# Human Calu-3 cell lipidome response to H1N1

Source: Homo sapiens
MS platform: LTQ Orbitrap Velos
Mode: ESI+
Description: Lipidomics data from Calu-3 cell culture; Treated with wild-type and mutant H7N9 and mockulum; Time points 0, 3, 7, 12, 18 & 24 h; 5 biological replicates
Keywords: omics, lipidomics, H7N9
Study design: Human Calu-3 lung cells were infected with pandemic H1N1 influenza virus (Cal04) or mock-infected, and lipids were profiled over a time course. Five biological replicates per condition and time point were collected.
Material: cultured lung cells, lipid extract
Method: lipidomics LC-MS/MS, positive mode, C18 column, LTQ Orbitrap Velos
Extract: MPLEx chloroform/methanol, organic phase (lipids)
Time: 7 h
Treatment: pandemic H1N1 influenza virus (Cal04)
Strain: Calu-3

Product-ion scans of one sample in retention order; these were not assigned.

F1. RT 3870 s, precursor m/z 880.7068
strong: 183.9886 697.6899 821.7012. weak: 185.0501 186.0435 593.7391 603.6320 709.4772 710.7570 711.4836 712.6055 739.6208 798.4304 820.2274 822.7065 851.5203 862.7506 863.7178.

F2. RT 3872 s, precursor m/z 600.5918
strong: 173.0937 177.2112 263.3295 265.3235 299.7642 319.2783 321.3628 421.4214 456.2614 544.7770 545.6396 579.2923. weak: 244.2938 249.1950 267.2600 388.3315 525.9529 542.6219.

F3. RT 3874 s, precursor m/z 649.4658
strong: 441.3455 442.3304 443.3010 593.4795. weak: 347.1960 348.2168 349.2552 385.3190 386.3244 387.3494 443.9428 537.5253 592.4754.

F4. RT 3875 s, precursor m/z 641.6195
strong: 264.2795 292.3645 309.3283 312.2893 581.5815 623.6972 624.6052. weak: 253.2044 259.2138 293.3453 311.2859 315.2543 395.4228 529.5994 568.4501 582.3099 609.3727 625.5109.

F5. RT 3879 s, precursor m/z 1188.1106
strong: 455.2814 539.5709 572.3244 611.7206 708.7883 838.7906 919.6449 1013.9247 1040.9076 1077.1709 1099.9813 1109.9009 1127.7223 1128.7548 1152.1713 1154.2371 1170.0244 1170.9222.

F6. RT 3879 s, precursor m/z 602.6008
strong: 252.2367. weak: 265.2424 319.2538 368.4370 380.3624.

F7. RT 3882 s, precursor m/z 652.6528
strong: 634.6613 635.5429. weak: 201.1521 297.3052 311.3563 327.3442 339.3658 370.2752 406.2811 467.1314 491.3527 567.9707 579.3062 592.4435 593.3693 616.4609 617.5547 624.3913.

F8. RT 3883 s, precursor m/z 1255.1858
strong: 389.3634 625.3046 637.2871 638.3097 642.0719 815.8092 920.9600 928.9497 938.8219 955.8616 1049.4264 1194.0396 1213.6702 1219.4465 1222.9099 1225.0753 1236.0870 1237.5043.

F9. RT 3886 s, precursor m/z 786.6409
strong: 184.0996 392.3295 395.3533 448.3776 727.6554 768.7589. weak: 339.2748 364.2928 396.3257 420.4314 423.4738 474.4749 504.3763 559.6445 574.6180 672.7577 726.8132.

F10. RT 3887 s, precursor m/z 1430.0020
strong: 431.0977 574.5167 576.1185 709.5233 725.9786 786.8545 827.6517 849.8848 865.0299 867.6605 879.5714 960.7952 983.9437 1113.6964 1344.0403 1370.0844 1411.1202 1412.0013.

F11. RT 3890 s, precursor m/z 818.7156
strong: 184.0026 184.9956 759.5518 800.7833. weak: 185.9850 378.3275 633.6616 677.7802.

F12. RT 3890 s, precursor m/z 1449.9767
strong: 575.5321 601.5510 849.4625 875.4739. weak: 573.5200 603.6122 831.6222 847.4990 850.1681 857.4929 876.3674 877.5182.

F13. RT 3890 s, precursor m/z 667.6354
strong: 311.2941 312.2974 327.1743. weak: 100.9010 125.1373 162.1401 189.8570 200.2124 248.2725 259.8108 299.1815 300.1801 337.3563 345.1806 401.9563 636.5854 637.6492 667.6426.

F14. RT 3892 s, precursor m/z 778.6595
strong: 184.0148 185.0133 654.6666. weak: 186.0088 392.2671 760.6947.

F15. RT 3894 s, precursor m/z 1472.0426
strong: 853.5023 871.4961 879.5181 897.5432 899.5704. weak: 575.5979 599.5024 601.5919 743.5729 851.4010 869.6000 872.6434 875.4988 880.5146 881.5007 896.5618 898.5951 1217.6566.

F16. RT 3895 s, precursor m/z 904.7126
strong: 183.9738 763.7148 845.6884 886.5221 887.4512. weak: 185.0493 492.5163 520.5547 547.5992 592.4991 594.4916 632.8040 710.6060 721.6515 802.2843 861.7478 868.8458 874.3512.

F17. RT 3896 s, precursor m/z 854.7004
strong: 184.0324 185.0384 572.3906 631.6570 712.7078 766.0752 795.6306 833.8212 836.8401. weak: 186.0376 504.9534 557.3355 602.8341 660.6097 794.7340 796.6964 799.6627 825.7670.

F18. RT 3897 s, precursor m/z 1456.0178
strong: 483.5820 837.7822 879.5682 885.6150 930.1754 989.1147 1017.1343 1072.4608 1097.6499 1190.7117 1193.8148 1200.0667 1274.2620 1296.3987 1396.4984 1410.3274 1419.5117 1438.2697.

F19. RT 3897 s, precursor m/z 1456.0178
strong: 577.4482 601.5788 602.5828 603.6546 836.6256 837.6230 851.5245 852.5928 878.6874 879.8236 880.6785 882.0724 1336.8180 1419.8022 1437.1984 1438.2488 1446.2308. weak: 708.8323.

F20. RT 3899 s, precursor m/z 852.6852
strong: 183.9929 793.7061. weak: 185.0868 711.7104.

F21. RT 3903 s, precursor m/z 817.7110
strong: 184.0311. weak: 185.0720 610.6868 611.5370 662.6116 671.7072 685.7635 705.8142 719.7521 758.6644 799.7089.

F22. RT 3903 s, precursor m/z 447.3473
strong: 141.0669 289.1403 307.1546. weak: 99.1106 288.3565 431.2811.

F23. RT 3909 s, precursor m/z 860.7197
strong: 383.2855 499.2559 577.3326 608.2990 620.5453 678.9249 736.8531 750.1030 762.6411 795.5049 801.5776 803.7236 817.7091 826.6847 832.3142 841.2220 843.9670 852.6058.

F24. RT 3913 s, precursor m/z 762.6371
strong: 184.0821. weak: 185.1384 339.3603 367.2288 381.2577 431.4764 453.3191 509.2204 510.4693 534.7000 552.5796 637.5166 639.7603 647.2679 657.4207 738.9059 744.8663 745.6504.

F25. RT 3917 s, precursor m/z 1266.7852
strong: 325.1690 800.7212 822.0232 827.6805 894.1384 949.9773 957.1410 979.5640 999.0950 1052.1740 1080.4948 1105.9219 1122.1796 1230.4277 1231.0406 1242.5856 1248.3607 1249.2515.

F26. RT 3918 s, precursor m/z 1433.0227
strong: 580.4362 717.4338 784.7019 811.4139 836.4412 847.4911 891.6290 974.8979 1102.6555 1133.0956 1162.2479 1175.9320 1364.6984 1372.9365 1377.8611 1405.6534 1414.1931 1416.2452.

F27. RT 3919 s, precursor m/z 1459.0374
strong: 849.5303 854.7998 858.8798 869.4034 883.4088 950.5024 1140.1333 1176.3302 1235.3029 1330.4603 1372.2461 1396.1821 1399.1844 1400.5005 1404.9075 1422.5829 1436.3414 1440.6477.

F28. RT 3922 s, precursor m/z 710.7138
strong: 411.3533 437.4303 439.3703 465.4599 493.5237 521.5105 549.5553 693.6896. weak: 425.4327 440.3274 466.4413 467.4237 522.2803 550.6553 565.6774 587.7112 591.5013 692.7247.

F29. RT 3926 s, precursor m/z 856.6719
strong: 184.0119 520.5236 600.6439 601.7158 631.4561 715.8837 757.8809 797.6410 798.6173 838.4691 839.4686. weak: 748.8750 810.6019 814.8545 835.4597 840.2694 843.3625 847.3173.

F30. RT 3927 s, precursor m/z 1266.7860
strong: 594.2656 609.7037 802.7517 946.3926 980.0858 1181.7472 1183.9136 1207.4944 1212.6589 1222.8004 1232.6477 1247.3384 1250.7401 1251.5930 1259.4082. weak: 800.9595 967.7446 1139.1134.
